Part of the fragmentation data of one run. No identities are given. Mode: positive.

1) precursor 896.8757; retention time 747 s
#ProductMz	intensity (%)
264.269	15
575.503	13
597.488	18
599.503	51
601.519	17
614.623	18
623.503	5
879.743	24
893.907	3
896.879	100

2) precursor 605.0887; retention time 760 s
#ProductMz	intensity (%)
217.018	100
411.047	81

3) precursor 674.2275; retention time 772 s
#ProductMz	intensity (%)
557.166	3
614.181	26
616.176	100
674.231	21

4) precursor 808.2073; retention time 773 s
#ProductMz	intensity (%)
555.170	2
614.182	89
616.178	11
808.208	100

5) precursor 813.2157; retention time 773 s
#ProductMz	intensity (%)
557.162	2
616.176	18
617.181	9
618.182	25
619.183	68
628.538	2
813.213	100

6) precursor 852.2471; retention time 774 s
#ProductMz	intensity (%)
552.503	2
553.510	2
557.162	2
578.525	4
579.528	4
616.176	78
852.254	100

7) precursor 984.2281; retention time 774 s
#ProductMz	intensity (%)
598.162	3
616.162	3
790.199	100
792.187	15
984.222	22

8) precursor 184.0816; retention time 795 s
#ProductMz	intensity (%)
59.064	10
83.000	100
84.083	11
101.010	65
101.109	14
111.005	33
124.025	74
143.019	10
143.055	45
184.083	12

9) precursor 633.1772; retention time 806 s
#ProductMz	intensity (%)
498.150	24
555.146	9
556.155	8
560.148	6
571.181	30
572.945	4
573.156	6
615.164	10
616.178	28
633.179	100

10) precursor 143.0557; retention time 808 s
#ProductMz	intensity (%)
59.064	100
60.048	24
82.999	4
84.083	38
101.109	89
102.093	32

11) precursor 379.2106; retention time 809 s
#ProductMz	intensity (%)
149.024	74
154.934	12
196.945	11
214.955	100
256.965	23
257.001	36
258.944	13
258.966	16
318.990	15
379.206	22

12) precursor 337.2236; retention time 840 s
#ProductMz	intensity (%)
59.064	49
143.155	23
174.923	19
201.047	24
214.953	38
216.951	31
254.153	21
277.027	45
279.094	100
337.223	56

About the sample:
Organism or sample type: Homo sapiens
Material: white subcutaneous adipose tissue
Method: QTOF positive mode
Study: Metabolomics Workbench ST000662 - GNPS - Lipidomics of hormone-sensitive lipase variants
Keywords: Metabolomics Workbench, ST000662, MS analysis
